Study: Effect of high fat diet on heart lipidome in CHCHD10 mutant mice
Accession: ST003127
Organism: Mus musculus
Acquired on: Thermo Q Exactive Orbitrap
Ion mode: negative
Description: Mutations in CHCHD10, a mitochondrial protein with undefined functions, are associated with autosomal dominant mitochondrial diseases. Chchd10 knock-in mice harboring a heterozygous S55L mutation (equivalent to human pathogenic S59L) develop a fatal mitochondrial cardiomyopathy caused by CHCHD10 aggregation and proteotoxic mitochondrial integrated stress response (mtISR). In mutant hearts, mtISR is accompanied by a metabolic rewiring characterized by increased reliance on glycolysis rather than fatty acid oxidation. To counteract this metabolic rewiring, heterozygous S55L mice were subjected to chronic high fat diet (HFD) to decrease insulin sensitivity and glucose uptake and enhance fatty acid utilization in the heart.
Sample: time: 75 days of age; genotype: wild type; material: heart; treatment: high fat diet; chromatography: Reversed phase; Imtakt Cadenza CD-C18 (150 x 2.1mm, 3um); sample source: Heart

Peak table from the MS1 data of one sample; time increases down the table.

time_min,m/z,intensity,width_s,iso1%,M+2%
2.04,395.132,2.6e5,5,-,-
2.04,462.192,2.3e5,6,-,-
2.04,403.007,2.2e5,9,-,-
2.04,228.064,1.9e5,10,-,-
2.04,306.058,1.6e5,8,-,-
2.04,354.027,1.5e5,10,-,-
2.04,315.072,1.5e5,8,-,-
2.04,265.995,1.4e5,12,-,-
2.04,326.125,1.3e5,10,-,-
2.04,214.033,1.2e5,10,-,-
2.04,283.069,1.2e5,5,-,-
2.04,298.002,1.1e5,5,-,-
2.04,319.078,1.1e5,3,-,-
2.04,435.125,1.0e5,7,-,-
2.04,372.116,7.0e4,7,-,-
2.06,287.002,5.5e5,8,-,-
2.06,365.051,4.6e5,9,14,-
2.06,298.024,4.2e5,7,-,-
2.06,208.986,4.0e5,14,-,-
2.06,276.041,2.6e5,7,-,-
2.06,249.062,1.8e5,7,-,-
2.06,248.040,1.5e5,5,-,-
2.06,320.062,1.4e5,3,-,-
2.06,293.013,1.1e5,3,-,-
2.06,364.067,1.0e5,5,-,-
2.06,292.036,9.5e4,5,-,-
2.06,694.924,8.2e4,10,-,-
2.06,313.997,7.9e4,5,-,-
2.06,438.068,7.0e4,5,-,-
2.06,232.930,5.7e4,5,-,-
2.08,281.052,5.2e5,6,-,-
2.08,210.983,1.7e5,8,-,-
2.08,237.062,1.3e5,5,-,-
2.08,248.925,1.2e5,7,-,-
2.08,512.270,9.6e4,6,-,-
2.08,214.997,6.6e4,5,-,-
2.08,282.028,5.7e4,6,-,-
2.08,624.052,5.5e4,15,-,-
2.08,612.148,5.4e4,8,-,-
2.08,454.139,5.4e4,7,-,-
2.09,263.041,5.1e5,12,-,-
2.09,395.061,3.0e5,6,-,-
2.09,269.088,2.4e5,11,11,-
2.09,219.015,2.3e5,20,-,-
2.09,379.088,1.7e5,6,-,-
2.09,392.120,9.0e4,7,-,-
2.09,332.097,8.3e4,6,-,-
2.09,273.050,7.8e4,6,-,-
2.09,303.146,5.3e4,6,-,-
2.11,251.995,4.9e5,7,-,-
2.11,364.107,4.9e5,7,-,-
2.11,236.021,2.9e5,8,-,-
2.11,258.050,1.9e5,6,-,-
2.11,247.063,1.8e5,7,-,-
2.11,357.106,1.7e5,11,-,-
2.11,224.958,1.5e5,8,-,-
2.11,276.078,1.5e5,7,16,-
2.11,347.079,1.5e5,6,-,-
2.11,245.048,1.2e5,6,-,-
2.11,363.111,1.2e5,6,-,-
2.11,343.118,1.1e5,7,-,-
2.11,342.088,8.7e4,8,-,-
2.11,272.091,7.9e4,6,-,-
2.11,341.080,6.8e4,6,-,-
2.11,365.091,6.7e4,5,-,-
2.11,408.097,6.7e4,8,-,-
2.11,662.158,6.3e4,9,-,-
2.11,257.076,5.7e4,7,-,-
2.11,217.053,5.7e4,6,-,-
2.11,542.871,4.7e4,36,-,-
2.13,217.012,4.2e5,7,-,-
2.13,231.032,3.2e5,6,-,-
2.13,359.125,1.8e5,9,24,-
2.13,201.038,1.2e5,6,-,-
2.13,274.034,7.1e4,6,-,-
2.13,289.038,7.0e4,5,-,-
2.13,317.161,5.9e4,7,-,-
2.13,254.080,5.9e4,7,-,-
2.13,349.095,5.5e4,7,-,-
2.13,233.048,4.9e4,5,-,-
2.15,331.085,3.6e5,7,12,-
2.15,277.123,2.9e5,8,13,-
2.15,330.089,9.0e4,7,-,-
2.15,247.119,4.8e4,8,-,-
2.15,441.120,4.8e4,8,-,-
2.17,323.099,4.8e5,8,13,-
2.17,355.111,1.8e5,7,-,-
2.17,279.073,1.7e5,8,18,-
2.17,233.067,1.6e5,11,-,-
2.17,315.097,5.7e4,9,-,-
2.17,498.290,5.0e4,9,-,-
2.19,261.135,6.0e5,8,12,-
2.19,269.044,6.0e5,9,10,29
2.19,409.166,5.4e4,7,-,-
2.23,298.943,7.8e4,7,-,-
2.25,243.124,6.8e4,11,-,-
2.29,659.396,7.5e4,8,33,-
2.35,329.115,1.1e5,10,19,-
2.35,431.229,7.1e4,10,29,-
2.35,225.114,5.7e4,13,-,-
2.37,464.184,4.8e4,24,-,-
2.41,369.229,4.1e5,11,22,4
2.47,341.116,5.1e4,11,-,-
2.57,313.120,1.2e5,27,21,-
2.57,497.169,8.1e4,22,29,-
2.59,242.177,2.1e5,10,13,-
2.61,215.129,6.5e4,7,14,-
2.65,447.135,9.7e4,10,19,-
2.70,329.234,5.0e5,10,20,3
2.70,376.178,8.3e4,10,23,-
2.70,353.234,6.8e4,11,31,-
2.82,327.219,1.5e5,13,20,3
2.96,325.203,5.4e4,14,19,-
3.17,430.282,5.8e4,11,25,-
3.19,581.242,1.3e5,11,38,11
3.21,241.181,5.4e4,12,18,-
3.29,785.476,5.0e5,8,54,39
3.29,499.260,3.3e5,8,22,-
3.29,464.277,1.6e5,9,28,-
3.29,488.239,9.4e4,12,28,-
3.31,472.223,1.3e5,8,25,-
3.45,329.048,5.1e5,8,13,6
3.45,375.053,2.0e5,8,13,6
3.45,392.044,1.3e5,8,18,7
3.45,365.024,1.2e5,8,15,41
3.53,581.242,2.8e5,11,39,9
3.65,243.197,7.0e4,12,19,-
3.65,432.298,6.6e4,12,23,-
3.75,431.185,2.7e5,9,21,3
3.75,448.175,1.4e5,9,19,-
3.75,421.156,1.2e5,9,24,29
3.77,311.224,1.9e5,34,23,2
3.91,225.187,5.3e4,10,22,-
3.95,350.126,7.0e4,10,15,-
4.10,269.213,1.5e5,13,18,-
4.10,458.314,1.2e5,12,27,6
4.14,390.241,9.7e4,10,26,-
4.20,309.208,5.2e4,18,-,-
4.26,643.291,1.2e5,10,32,10
4.26,581.242,6.7e4,9,43,-
4.30,590.252,4.7e4,9,39,-
4.40,295.228,9.7e4,15,20,-
4.40,484.329,7.9e4,13,24,-
4.40,586.317,6.4e4,9,30,-
4.44,687.278,1.5e5,10,41,11
4.46,739.250,8.1e4,9,31,-
4.48,544.269,1.7e5,10,26,-
4.48,239.166,1.5e5,9,15,-
4.50,396.147,1.7e5,14,16,3
4.50,379.157,1.1e5,15,20,-
4.57,595.290,5.3e5,9,31,7
4.57,309.175,1.5e5,9,14,-
4.59,279.164,1.5e5,9,15,-
4.59,215.166,9.5e4,9,15,-
4.61,555.274,1.6e5,9,38,7
4.61,520.269,9.3e4,10,27,-
4.65,645.306,7.4e4,9,29,-
4.65,315.255,5.8e4,9,24,-
4.69,227.202,8.8e4,9,18,-
4.69,416.303,5.1e4,9,29,-
4.75,562.316,8.6e4,15,30,-
4.79,565.274,5.2e4,11,31,-
4.81,421.228,2.3e5,9,21,4
4.81,531.274,1.2e5,9,33,5
4.87,353.201,9.1e4,10,20,-
4.94,563.257,1.1e5,11,33,-
4.96,271.228,3.8e5,16,19,-
4.96,460.329,2.8e5,14,33,7
4.96,528.316,6.5e4,11,-,-
4.98,575.261,6.2e4,8,25,-
4.98,315.254,5.4e4,8,-,-
4.99,732.291,1.7e5,8,33,-
4.99,538.316,1.2e5,11,-,-
4.99,810.277,7.7e4,8,-,-
4.99,816.294,5.1e4,8,-,-
5.01,621.305,5.9e5,8,33,9
5.01,664.303,4.7e5,8,33,7
5.01,629.322,4.1e5,8,35,8
5.01,552.310,2.8e5,8,31,6
5.01,602.303,2.4e5,8,33,37
5.01,748.307,1.8e5,8,31,10
5.01,512.300,1.7e5,8,24,-
5.01,742.290,1.4e5,8,54,15
5.01,696.293,1.4e5,8,-,-
5.01,1179.665,1.3e5,6,70,23
5.01,758.262,9.9e4,8,26,71
5.01,764.282,6.6e4,8,-,-
5.01,670.290,6.6e4,9,47,45
5.01,800.279,6.3e4,8,32,-
5.01,548.066,5.5e4,8,-,-
5.01,749.281,5.5e4,8,29,-
5.01,826.250,5.0e4,8,56,59
5.03,485.069,2.7e5,7,24,9
5.03,697.310,9.6e4,8,41,-
5.03,397.227,7.6e4,8,17,-
5.03,442.318,5.2e4,8,25,-
5.05,233.155,1.3e5,43,19,-
5.05,253.218,1.0e5,10,21,-
5.07,645.305,5.1e4,7,35,-
5.09,386.238,1.8e5,8,26,-
